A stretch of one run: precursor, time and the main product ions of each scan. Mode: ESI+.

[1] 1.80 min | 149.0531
# Peak m/z | RA
105.032 | 10000
132.000 | 2177
95.089 | 1647
113.962 | 1471
121.121 | 1471
131.970 | 1412
147.079 | 1353
147.000 | 1294
123.081 | 1235
116.077 | 1176
109.103 | 1118
116.050 | 1118
119.962 | 1118

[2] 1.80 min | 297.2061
# Peak m/z | RA
257.245 | 10000
275.256 | 3235
239.234 | 3008
258.248 | 2028
276.256 | 1185
241.155 | 1139
109.101 | 1048
139.150 | 1025
177.124 | 865
117.089 | 797
227.090 | 660
261.172 | 660
121.099 | 638
161.130 | 638
173.100 | 638
145.117 | 569
104.077 | 547
125.094 | 547
133.095 | 547
242.169 | 547
105.068 | 524
123.116 | 524

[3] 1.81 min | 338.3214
# Peak m/z | RA
322.312 | 10000
279.083 | 9025
239.237 | 8784
257.255 | 8294
111.079 | 6343
227.081 | 6343
128.103 | 6098
191.178 | 5853
279.193 | 5853
321.309 | 5853
189.095 | 5613
275.250 | 5613
152.015 | 5123
296.289 | 5123
156.070 | 4880
230.990 | 4880
156.134 | 4635
323.169 | 4635
303.293 | 3904

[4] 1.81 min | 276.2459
# Peak m/z | RA
257.245 | 10000
258.251 | 2966
117.091 | 1368
101.062 | 1216
193.057 | 1103
259.254 | 1064
157.124 | 1027
177.990 | 1027
121.027 | 989
219.211 | 989
103.075 | 950
237.224 | 950
179.921 | 912
239.217 | 875
258.857 | 875
259.181 | 875
167.143 | 837
187.175 | 837
149.021 | 760
173.156 | 760
99.048 | 723
154.128 | 723

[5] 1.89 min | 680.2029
# Peak m/z | RA
365.133 | 10000
337.103 | 4431
366.138 | 1542
338.106 | 1218
367.148 | 893
617.188 | 406
326.977 | 390
365.062 | 390
630.047 | 373
127.148 | 357
339.113 | 341
523.019 | 341
439.250 | 325

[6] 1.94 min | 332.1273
# Peak m/z | RA
149.058 | 10000
105.032 | 3589
150.062 | 1606
316.209 | 335
130.157 | 308
105.065 | 294
109.097 | 294
110.036 | 294
243.095 | 294
223.067 | 281
106.031 | 268
116.049 | 268
118.064 | 268
245.220 | 268
313.159 | 268
93.067 | 254
231.060 | 254
191.182 | 214
311.053 | 201

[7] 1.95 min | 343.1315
# Peak m/z | RA
163.074 | 10000
105.033 | 2086
164.076 | 1154
106.034 | 547
245.987 | 444
274.081 | 444
165.075 | 429
326.261 | 414
215.101 | 399
107.084 | 385
219.123 | 370
327.200 | 370
320.217 | 355
281.123 | 340
303.097 | 340
332.156 | 340
133.083 | 325
221.120 | 325
233.064 | 325
241.956 | 325
122.832 | 311
181.047 | 311

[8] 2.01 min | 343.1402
# Peak m/z | RA
163.074 | 10000
105.032 | 3345
106.035 | 1097
164.078 | 850
181.049 | 779
341.192 | 708
288.045 | 496
304.054 | 478
135.111 | 443
229.072 | 443
197.090 | 425
163.204 | 407
235.017 | 407
191.181 | 389
199.096 | 389
256.968 | 389
99.006 | 372
169.980 | 372
175.093 | 372
199.183 | 372
265.253 | 372
310.182 | 372

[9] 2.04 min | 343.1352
# Peak m/z | RA
163.074 | 10000
105.033 | 3005
164.077 | 2020
106.036 | 696
181.047 | 526
125.052 | 509
229.175 | 441
145.102 | 407
184.073 | 407
211.096 | 407
272.172 | 391
309.175 | 391
245.199 | 374
257.232 | 374
289.214 | 374
302.150 | 374
304.241 | 374
165.076 | 356
191.170 | 356
217.106 | 356
113.129 | 340
133.062 | 340

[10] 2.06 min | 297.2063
# Peak m/z | RA
257.246 | 10000
275.255 | 4231
241.157 | 3198
239.234 | 2947
258.249 | 2759
276.261 | 1505
242.158 | 1348
113.133 | 1160
177.127 | 1066
219.203 | 1003
240.240 | 909
277.077 | 909
174.097 | 815
263.242 | 815
123.114 | 784
229.171 | 784
282.197 | 784
149.100 | 753
151.107 | 753
186.965 | 753
109.100 | 721
243.086 | 721

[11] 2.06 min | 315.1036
# Peak m/z | RA
149.059 | 10000
105.033 | 2250
150.060 | 1772
209.080 | 818
150.119 | 637
266.913 | 591
191.030 | 568
281.033 | 568
159.034 | 523
121.060 | 500
149.090 | 477
215.197 | 477
296.290 | 477
299.270 | 477
167.071 | 454
239.090 | 454
295.093 | 454
315.104 | 454
263.104 | 432
292.085 | 432
296.081 | 432

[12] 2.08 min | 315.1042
# Peak m/z | RA
149.058 | 10000
105.032 | 2656
150.061 | 1743
106.037 | 996
101.059 | 830
173.073 | 560
125.054 | 519
151.063 | 519
153.091 | 519
257.992 | 519
167.982 | 498
239.095 | 498
313.169 | 498
103.051 | 477
221.043 | 477
148.986 | 457
150.014 | 457
172.125 | 457
178.091 | 457
270.008 | 436
282.144 | 436
271.090 | 415

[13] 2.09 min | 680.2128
# Peak m/z | RA
365.134 | 10000
337.104 | 3796
366.136 | 2075
261.108 | 662
338.110 | 574
364.147 | 530
661.219 | 530
214.987 | 508
365.081 | 508
577.594 | 508
191.000 | 486
339.127 | 486
467.056 | 486
255.040 | 464
321.150 | 464
472.197 | 464
253.088 | 442
321.047 | 442
360.971 | 442
388.943 | 442
612.977 | 442
228.041 | 419

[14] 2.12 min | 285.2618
# Peak m/z | RA
283.151 | 10000
117.088 | 8104
103.074 | 7931
266.144 | 7758
177.163 | 6726
202.191 | 6207
91.058 | 4654
249.231 | 4654
252.061 | 4654
92.060 | 4481
109.097 | 4481
211.090 | 4481
247.166 | 4481
115.070 | 4311
137.057 | 4311
139.007 | 4311
185.148 | 4311
229.217 | 4311
233.204 | 4311
244.234 | 4311
180.888 | 4138
224.974 | 4138

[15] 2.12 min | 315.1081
# Peak m/z | RA
149.059 | 10000
105.032 | 4724
150.061 | 1758
106.033 | 1126
177.093 | 989
284.064 | 714
111.079 | 687
294.035 | 659
124.051 | 632
254.253 | 632
261.147 | 632
167.068 | 604
271.228 | 604
298.206 | 604
107.084 | 577
150.029 | 577
163.005 | 577
274.061 | 577
313.264 | 577
125.023 | 549
143.107 | 549
261.214 | 549

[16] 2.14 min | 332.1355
# Peak m/z | RA
149.059 | 10000
105.032 | 2225
150.061 | 1504
151.095 | 355
282.144 | 342
270.063 | 330
122.029 | 318
229.189 | 269
135.116 | 257
155.065 | 257
273.183 | 257
314.984 | 257
187.142 | 244
215.095 | 244
315.277 | 244
228.167 | 232

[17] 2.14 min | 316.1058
# Peak m/z | RA
149.058 | 10000
105.032 | 5332
150.061 | 2932
197.075 | 1133
145.059 | 967
303.128 | 933
115.053 | 900
149.022 | 833
151.062 | 833
211.128 | 800
239.122 | 800
116.051 | 767
270.014 | 767
154.133 | 733
166.078 | 700
212.163 | 700
273.107 | 700
155.037 | 667
164.072 | 667
201.036 | 667
109.095 | 634
128.058 | 634

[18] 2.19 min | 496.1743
# Peak m/z | RA
185.079 | 10000
186.082 | 2798
347.132 | 2537
227.089 | 2239
337.103 | 2015
154.061 | 1903
281.100 | 1829
153.057 | 1604
263.091 | 1567
299.109 | 1381
209.082 | 1008
276.082 | 970
263.023 | 933
293.105 | 933
387.126 | 933
155.034 | 895
184.044 | 895
307.088 | 895
105.034 | 858
183.096 | 858
220.216 | 858
343.049 | 858

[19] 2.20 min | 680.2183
# Peak m/z | RA
365.134 | 10000
337.104 | 6709
366.140 | 2467
338.103 | 1379
109.062 | 743
542.628 | 663
331.222 | 610
577.068 | 610
635.177 | 610
341.140 | 583
369.035 | 583
396.048 | 583
384.154 | 530
393.055 | 530
318.192 | 504
337.295 | 504
339.087 | 504
447.051 | 504
367.140 | 478

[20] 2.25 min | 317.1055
# Peak m/z | RA
149.058 | 10000
209.081 | 1763
194.055 | 1730
281.098 | 1384
105.032 | 1169
263.090 | 1169
150.060 | 1021
197.077 | 972
167.067 | 824
265.140 | 807
151.042 | 791
235.095 | 709
121.064 | 692
266.154 | 676
191.008 | 643
106.036 | 626
208.068 | 626
315.204 | 593
227.087 | 576
107.048 | 494
172.958 | 428
192.073 | 428

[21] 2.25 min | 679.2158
# Peak m/z | RA
365.133 | 10000
337.104 | 7661
366.137 | 2842
367.147 | 841
163.073 | 795
338.105 | 795
285.020 | 568
405.093 | 568
377.045 | 523
490.957 | 523
107.036 | 500
294.110 | 500
381.047 | 500
394.910 | 500
493.078 | 500
254.053 | 477
264.984 | 477
309.056 | 477
344.158 | 477
313.053 | 454
182.969 | 432
221.073 | 432

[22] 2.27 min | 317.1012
# Peak m/z | RA
149.059 | 10000
105.032 | 2568
150.062 | 1967
227.089 | 828
106.037 | 745
265.147 | 704
157.084 | 642
177.093 | 580
224.104 | 559
215.127 | 538
233.186 | 538
185.054 | 518
185.113 | 518
259.085 | 518
267.173 | 518
133.101 | 497
144.093 | 497
151.038 | 497
208.079 | 497
124.047 | 476
155.063 | 476
183.106 | 476

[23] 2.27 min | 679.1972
# Peak m/z | RA
365.134 | 10000
337.102 | 5166
366.135 | 2185
338.106 | 1825
339.108 | 1490
595.656 | 720
268.879 | 668
210.998 | 643
367.147 | 643
367.181 | 617
529.779 | 617
259.024 | 591
535.648 | 565
111.041 | 540
340.124 | 540
350.974 | 540
363.101 | 540
335.163 | 514
432.099 | 514
634.331 | 514
218.982 | 488
241.146 | 488

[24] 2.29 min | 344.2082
# Peak m/z | RA
163.073 | 10000
105.032 | 4734
164.074 | 1844
227.143 | 889
327.204 | 711
328.196 | 711
193.077 | 645
244.116 | 600
283.177 | 578
179.080 | 555
199.096 | 555
283.974 | 555
305.096 | 555
123.048 | 533
201.127 | 533
285.285 | 533
314.197 | 533
96.089 | 511
137.059 | 511
153.024 | 511
197.098 | 511
202.131 | 511

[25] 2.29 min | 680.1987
# Peak m/z | RA
365.134 | 10000
337.102 | 9321
366.136 | 4614
338.102 | 1293
500.545 | 831
215.016 | 769
364.132 | 769
321.143 | 707
338.238 | 707
262.002 | 677
335.104 | 677
367.140 | 677
491.547 | 677
149.020 | 646
282.010 | 646
341.144 | 615
425.208 | 615
516.062 | 615
546.971 | 615
401.269 | 585
443.058 | 585
622.657 | 585

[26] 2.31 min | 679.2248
# Peak m/z | RA
365.133 | 10000
337.102 | 7339
366.139 | 2310
338.108 | 1603
647.153 | 734
205.119 | 652
398.247 | 652
643.587 | 625
105.030 | 598
400.986 | 598
510.104 | 598
253.012 | 571
254.101 | 571
282.007 | 571
499.144 | 571
531.991 | 571
149.055 | 544
362.112 | 544
441.118 | 544
444.155 | 544
488.958 | 544
537.093 | 544

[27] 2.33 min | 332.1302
# Peak m/z | RA
149.058 | 10000
105.032 | 2133
150.063 | 1926
106.038 | 573
225.114 | 441
123.114 | 368
151.066 | 368
116.051 | 353
172.112 | 353
227.066 | 353
117.073 | 338
152.066 | 338
191.087 | 338
223.117 | 338
310.935 | 338
330.218 | 338
321.207 | 323
148.956 | 309
184.135 | 309
273.916 | 309
109.099 | 294
123.079 | 294

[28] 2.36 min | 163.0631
# Peak m/z | RA
105.033 | 10000
125.985 | 2254
142.060 | 2043
148.055 | 2043
91.054 | 1972
116.049 | 1689
135.040 | 1689
143.111 | 1479
121.970 | 1409
131.043 | 1409
117.054 | 1338

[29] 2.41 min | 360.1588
# Peak m/z | RA
163.074 | 10000
105.032 | 4343
164.077 | 1142
116.051 | 1089
106.034 | 538
337.208 | 512
91.054 | 394
250.101 | 381
242.076 | 328
293.052 | 328
328.178 | 328
300.131 | 315
342.309 | 315
189.155 | 302
340.223 | 302
229.126 | 289
265.123 | 289
166.055 | 276
207.976 | 276
269.006 | 276
358.207 | 276
122.986 | 262

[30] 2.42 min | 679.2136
# Peak m/z | RA
365.134 | 10000
337.105 | 6548
366.139 | 3120
338.103 | 1504
415.211 | 487
224.092 | 464
367.176 | 464
589.094 | 464
339.117 | 443
353.074 | 443
495.274 | 443
621.849 | 443
635.613 | 443
151.068 | 420
285.003 | 420
311.072 | 420
367.135 | 420
643.189 | 420
676.138 | 420
677.162 | 420
337.155 | 310

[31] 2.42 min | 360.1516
# Peak m/z | RA
163.074 | 10000
105.032 | 2622
116.050 | 1490
164.076 | 671
106.033 | 536
117.073 | 403
251.066 | 403
135.079 | 388
165.079 | 388
179.048 | 343
194.070 | 343
227.063 | 343
285.271 | 343
91.056 | 328
121.060 | 328
155.056 | 313
177.055 | 313
215.025 | 313
313.053 | 313
113.131 | 298
136.118 | 298
315.096 | 283

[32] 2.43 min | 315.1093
# Peak m/z | RA
149.059 | 10000
150.060 | 2465
105.032 | 1451
106.036 | 647
211.055 | 472
287.024 | 454
299.095 | 454
219.061 | 437
295.096 | 437
149.104 | 420
168.056 | 420
202.103 | 420
153.960 | 402
245.068 | 402
267.079 | 402
277.125 | 402
295.226 | 402
313.165 | 402
127.110 | 385
137.134 | 385
132.060 | 367
279.143 | 367

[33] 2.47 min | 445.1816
# Peak m/z | RA
265.142 | 10000
247.131 | 1942
266.144 | 1427
217.118 | 1366
129.068 | 1002
211.113 | 698
248.133 | 562
143.086 | 501
105.032 | 486
103.051 | 470
119.085 | 455
316.011 | 455
156.084 | 440
130.077 | 410
227.147 | 395
105.069 | 379
121.067 | 379
142.072 | 379
221.117 | 379
267.145 | 379
285.130 | 379
348.108 | 379

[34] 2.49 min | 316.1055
# Peak m/z | RA
149.058 | 10000
150.060 | 2310
105.032 | 2225
191.016 | 1155
301.079 | 817
265.184 | 789
135.100 | 732
145.058 | 732
127.076 | 704
249.112 | 676
253.119 | 676
279.159 | 676
114.946 | 648
225.102 | 648
247.001 | 648
279.133 | 648
283.151 | 648
137.064 | 620
228.997 | 620
268.201 | 620
295.042 | 620
148.986 | 591

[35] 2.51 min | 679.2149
# Peak m/z | RA
365.133 | 10000
337.103 | 6689
366.138 | 3354
338.108 | 1307
367.141 | 1155
364.063 | 610
363.995 | 588
415.852 | 545
554.680 | 523
251.020 | 501
420.870 | 501
545.224 | 501
313.102 | 479
380.077 | 479
656.065 | 479
364.189 | 457
365.370 | 457
443.296 | 457
516.126 | 457
339.310 | 436
365.191 | 436
503.249 | 436

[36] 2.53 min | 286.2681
# Peak m/z | RA
173.151 | 10000
251.197 | 9266
141.958 | 6830
240.012 | 6830
191.173 | 6583
269.250 | 6583
227.147 | 6340
103.071 | 6096
113.057 | 6096
243.219 | 6096
261.095 | 5853
267.175 | 5853
119.078 | 5610
235.124 | 5610
266.251 | 5610
126.991 | 5367
207.217 | 5367
257.248 | 5367
284.155 | 5367
226.112 | 5119
227.049 | 5119
266.274 | 5119

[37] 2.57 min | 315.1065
# Peak m/z | RA
149.059 | 10000
105.033 | 1786
150.064 | 1764
263.071 | 1005
133.067 | 915
177.088 | 804
308.357 | 714
279.137 | 625
219.061 | 580
201.073 | 558
100.078 | 536
119.047 | 536
139.075 | 536
286.055 | 536
147.076 | 513
225.082 | 513
283.093 | 513
295.093 | 513
313.203 | 513
140.060 | 491
151.070 | 491
155.112 | 491

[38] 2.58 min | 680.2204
# Peak m/z | RA
365.134 | 10000
337.101 | 5132
366.137 | 4917
338.106 | 1868
367.138 | 780
368.138 | 685
523.105 | 615
354.982 | 567
434.056 | 567
245.074 | 544
506.250 | 544
189.086 | 520
353.157 | 520
399.176 | 520
176.997 | 497
224.006 | 497
323.027 | 497
383.126 | 497
419.167 | 497
249.115 | 473
291.032 | 473
368.210 | 473

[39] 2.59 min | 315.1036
# Peak m/z | RA
149.059 | 10000
150.061 | 2905
105.033 | 2595
149.020 | 977
279.139 | 977
237.091 | 874
106.035 | 720
139.064 | 694
117.030 | 643
150.133 | 643
161.091 | 643
172.112 | 643
275.085 | 643
95.049 | 617
162.099 | 617
108.076 | 591
153.002 | 591
281.143 | 591
170.031 | 565
177.005 | 565
257.060 | 565
261.034 | 565

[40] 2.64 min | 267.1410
# Peak m/z | RA
249.109 | 10000
265.142 | 2254
207.098 | 2218
109.101 | 2146
250.117 | 1891
115.052 | 1710
137.130 | 1710
219.098 | 1672
205.080 | 1454
265.103 | 1454
141.068 | 1273
123.079 | 1236
245.071 | 1127
117.069 | 1091
159.078 | 1055
189.133 | 1055
265.241 | 1055
159.054 | 982
142.062 | 946
105.072 | 909
191.033 | 909
95.014 | 873

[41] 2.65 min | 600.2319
# Peak m/z | RA
249.111 | 10000
250.112 | 4441
267.119 | 3564
187.072 | 2296
268.122 | 1813
261.108 | 1420
231.098 | 1329
205.084 | 1088
365.137 | 1088
337.100 | 1027
265.106 | 997
159.078 | 967
405.196 | 967
401.155 | 906
236.085 | 815
171.031 | 786
251.122 | 786
286.162 | 786
161.094 | 755
174.063 | 755
175.074 | 755
247.095 | 755

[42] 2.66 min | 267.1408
# Peak m/z | RA
249.111 | 10000
265.141 | 2039
250.111 | 1788
116.060 | 1654
187.073 | 1212
115.055 | 1154
219.098 | 1096
130.072 | 846
143.083 | 827
188.079 | 789
129.065 | 731
102.044 | 712
161.093 | 712
217.087 | 654
257.251 | 519
159.080 | 500
170.075 | 500
144.963 | 481
169.071 | 481
231.127 | 481
118.075 | 461
131.084 | 461

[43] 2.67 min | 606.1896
# Peak m/z | RA
365.133 | 10000
267.152 | 3848
337.106 | 3463
247.082 | 3078
255.102 | 2693
96.089 | 2500
515.381 | 2404
547.213 | 2404
151.114 | 2307
187.120 | 2307
323.134 | 2307
358.181 | 2307
198.961 | 2213
293.136 | 2213
294.039 | 2213
492.186 | 2213
220.084 | 2117
265.143 | 2117
291.118 | 2117
412.086 | 2020
93.067 | 1924
167.073 | 1924

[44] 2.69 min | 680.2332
# Peak m/z | RA
365.134 | 10000
337.104 | 3777
366.140 | 1475
338.104 | 1151
367.140 | 1151
339.109 | 648
241.189 | 504
339.142 | 486
370.043 | 486
546.158 | 486
102.094 | 468
208.056 | 468
360.272 | 450
329.025 | 432
482.124 | 414
296.111 | 396
297.019 | 396
365.191 | 396
372.043 | 396
416.849 | 396
337.163 | 378
369.141 | 360

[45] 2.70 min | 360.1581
# Peak m/z | RA
163.074 | 10000
105.032 | 2050
343.152 | 1432
164.079 | 1298
116.051 | 412
344.152 | 299
267.267 | 278
130.161 | 257
181.040 | 257
273.942 | 257
91.054 | 247
163.111 | 247
217.088 | 247
143.104 | 237
295.185 | 237
341.156 | 237
95.087 | 227
168.108 | 227
221.960 | 227
233.076 | 227
287.163 | 227
305.136 | 227

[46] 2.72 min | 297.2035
# Peak m/z | RA
257.247 | 10000
258.245 | 2235
239.234 | 2079
241.157 | 2079
275.255 | 1960
105.034 | 1804
107.086 | 1726
165.167 | 1412
145.104 | 1059
120.086 | 1020
129.069 | 1020
178.129 | 1020
133.087 | 980
151.145 | 980
166.162 | 980
229.156 | 980
247.051 | 980
265.138 | 980
103.075 | 941
163.106 | 941
239.725 | 941
295.118 | 941

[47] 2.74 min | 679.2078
# Peak m/z | RA
365.133 | 10000
337.101 | 4282
366.134 | 3999
367.144 | 1282
339.115 | 1000
550.207 | 846
338.106 | 769
283.103 | 641
305.066 | 641
486.083 | 641
152.010 | 615
343.148 | 615
396.218 | 590
109.026 | 564
219.108 | 564
351.216 | 564
359.080 | 564
363.172 | 564
196.041 | 538
300.138 | 538
337.226 | 538
122.079 | 513

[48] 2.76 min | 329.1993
# Peak m/z | RA
149.058 | 10000
105.031 | 3904
286.277 | 2500
267.157 | 1644
249.090 | 1438
263.020 | 1370
285.281 | 1096
258.129 | 1027
295.117 | 959
108.018 | 925
267.059 | 925
288.140 | 925
185.129 | 891
255.098 | 891
283.120 | 891
309.133 | 891
121.064 | 856
147.038 | 856
209.185 | 856
277.180 | 856
234.152 | 822
137.061 | 788

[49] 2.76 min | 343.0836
# Peak m/z | RA
163.073 | 10000
105.032 | 2759
164.077 | 1605
181.049 | 900
199.059 | 822
230.766 | 568
242.999 | 528
211.104 | 509
108.020 | 470
135.083 | 470
170.974 | 470
173.094 | 470
315.103 | 470
143.083 | 450
197.078 | 450
326.103 | 450
127.041 | 431
177.087 | 431
196.116 | 431
307.181 | 431
321.075 | 431
106.037 | 411

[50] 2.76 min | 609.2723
# Peak m/z | RA
267.154 | 10000
365.136 | 4846
268.158 | 1423
296.152 | 1384
297.166 | 1307
366.136 | 1270
226.955 | 961
248.184 | 961
260.010 | 923
369.134 | 884
415.179 | 884
435.121 | 884
248.143 | 846
265.133 | 846
337.106 | 846
347.174 | 846
367.133 | 846
373.121 | 846
570.971 | 846
116.066 | 807
123.037 | 807
181.158 | 807

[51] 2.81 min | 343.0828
# Peak m/z | RA
163.074 | 10000
181.048 | 4783
105.033 | 2566
164.078 | 1389
325.088 | 1119
182.048 | 646
137.060 | 637
199.060 | 482
97.028 | 415
145.047 | 386
326.090 | 386
127.041 | 357
341.148 | 357
341.260 | 299
178.094 | 289
226.040 | 280
244.116 | 280
235.163 | 270
106.038 | 251
191.181 | 251
223.138 | 251
224.986 | 251

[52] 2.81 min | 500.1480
# Peak m/z | RA
181.048 | 10000
343.103 | 4150
182.051 | 2688
337.103 | 1937
199.062 | 1858
344.107 | 1383
373.144 | 1226
423.141 | 1107
154.054 | 988
177.124 | 988
325.090 | 988
191.074 | 948
313.095 | 948
122.918 | 909
136.086 | 909
139.038 | 909
184.071 | 909
225.216 | 909
230.121 | 909
251.122 | 909
333.109 | 909
360.076 | 909

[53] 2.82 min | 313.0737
# Peak m/z | RA
149.058 | 10000
105.031 | 5693
279.138 | 1170
95.084 | 1064
151.036 | 1064
152.047 | 771
217.124 | 745
127.112 | 692
143.089 | 692
170.047 | 692
109.103 | 665
141.144 | 665
132.053 | 638
135.116 | 638
262.124 | 638
276.158 | 638
91.055 | 612
107.049 | 612
221.073 | 612
235.136 | 612
249.137 | 612
255.046 | 612

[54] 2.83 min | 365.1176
# Peak m/z | RA
133.060 | 10000
152.020 | 9474
247.076 | 7895
124.996 | 7368
128.060 | 7105
225.010 | 7105
162.065 | 6842
199.127 | 6842
218.127 | 6842
252.200 | 6842
121.027 | 6579
136.050 | 6316
151.074 | 6316
274.005 | 6316
356.047 | 6316
163.074 | 6053
187.047 | 6053
243.098 | 6053
319.108 | 6053
343.023 | 6053
182.089 | 5789
205.070 | 5789

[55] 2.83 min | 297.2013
# Peak m/z | RA
257.245 | 10000
239.234 | 5112
275.257 | 4399
241.156 | 2330
295.154 | 2330
177.125 | 2106
240.240 | 1880
265.142 | 1616
281.135 | 1241
239.728 | 1090
242.160 | 1090
205.096 | 1053
112.954 | 1015
177.050 | 1015
227.108 | 1015
105.038 | 977
199.076 | 940
281.186 | 940
107.083 | 902
245.093 | 902
177.087 | 865
201.124 | 865

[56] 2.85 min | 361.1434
# Peak m/z | RA
163.074 | 10000
105.032 | 3511
116.052 | 620
164.079 | 575
189.088 | 546
137.057 | 487
181.081 | 443
133.030 | 398
308.214 | 398
165.081 | 369
169.084 | 369
343.148 | 369
139.057 | 354
295.133 | 354
119.047 | 339
132.982 | 339
157.057 | 339
190.079 | 339
219.951 | 339
227.162 | 339
228.955 | 339
271.142 | 339

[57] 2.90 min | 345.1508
# Peak m/z | RA
163.072 | 10000
105.033 | 5244
164.076 | 2377
137.057 | 2268
295.132 | 1721
138.060 | 1284
182.058 | 1229
103.054 | 1202
313.115 | 1202
133.064 | 1120
166.078 | 1038
181.051 | 929
121.067 | 874
239.142 | 874
327.155 | 874
131.083 | 847
116.057 | 738
269.136 | 738
131.051 | 710
248.184 | 710
123.076 | 683
191.090 | 683

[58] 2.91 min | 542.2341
# Peak m/z | RA
137.057 | 10000
327.156 | 5503
345.168 | 3640
163.070 | 1652
295.127 | 1591
328.161 | 1560
145.060 | 1499
365.134 | 1467
135.079 | 1315
131.047 | 1223
346.167 | 1162
177.090 | 1132
181.047 | 1132
331.152 | 1009
285.124 | 887
164.081 | 856
188.082 | 856
221.119 | 856
153.061 | 826
189.093 | 826
296.137 | 826
107.049 | 765

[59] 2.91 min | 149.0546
# Peak m/z | RA
149.058 | 10000
105.033 | 2119
132.001 | 1105
125.058 | 865
113.962 | 717
147.080 | 687
91.946 | 627
112.949 | 627
121.029 | 597
124.018 | 597
130.007 | 567

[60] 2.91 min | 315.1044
# Peak m/z | RA
149.057 | 10000
105.032 | 3093
150.060 | 1934
107.050 | 1077
263.084 | 801
313.106 | 773
125.061 | 746
264.049 | 746
133.065 | 718
249.312 | 718
279.033 | 718
111.093 | 690
115.053 | 690
199.110 | 663
277.216 | 663
133.085 | 635
211.073 | 635
275.234 | 635
99.048 | 608
132.975 | 608
162.057 | 608
262.044 | 608

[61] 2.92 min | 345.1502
# Peak m/z | RA
163.074 | 10000
105.031 | 4414
121.064 | 2347
181.047 | 1608
137.061 | 1301
164.076 | 1224
133.062 | 1148
173.094 | 816
145.063 | 791
148.079 | 740
152.081 | 740
305.150 | 740
219.205 | 714
131.083 | 663
151.077 | 663
293.217 | 663
279.113 | 638
343.321 | 638
193.055 | 612
239.061 | 612
312.223 | 612
136.079 | 587

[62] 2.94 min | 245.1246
# Peak m/z | RA
125.095 | 10000
189.111 | 9706
171.102 | 8246
227.127 | 5545
181.122 | 2993
153.090 | 2555
199.187 | 2335
109.099 | 2044
228.130 | 1897
135.074 | 1825
190.075 | 1825
121.099 | 1751
191.107 | 1751
227.162 | 1751
137.024 | 1679
156.057 | 1679
161.134 | 1679
172.110 | 1679
179.000 | 1679
197.050 | 1679
209.155 | 1679
211.130 | 1679

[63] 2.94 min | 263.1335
# Peak m/z | RA
227.126 | 10000
245.137 | 7578
209.152 | 4602
189.111 | 3809
125.095 | 3135
171.099 | 2778
246.142 | 1904
228.126 | 1666
227.161 | 1587
126.097 | 1428
219.132 | 1349
111.083 | 1230
93.070 | 992
109.098 | 992
191.141 | 992
245.080 | 992
115.055 | 952
143.114 | 952
155.107 | 952
166.129 | 952
245.002 | 952
97.101 | 912

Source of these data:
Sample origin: Homo sapiens
Acquired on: maXis
This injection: material: skin swab
Data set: Topobiographical molecular analysis of human skin
Repository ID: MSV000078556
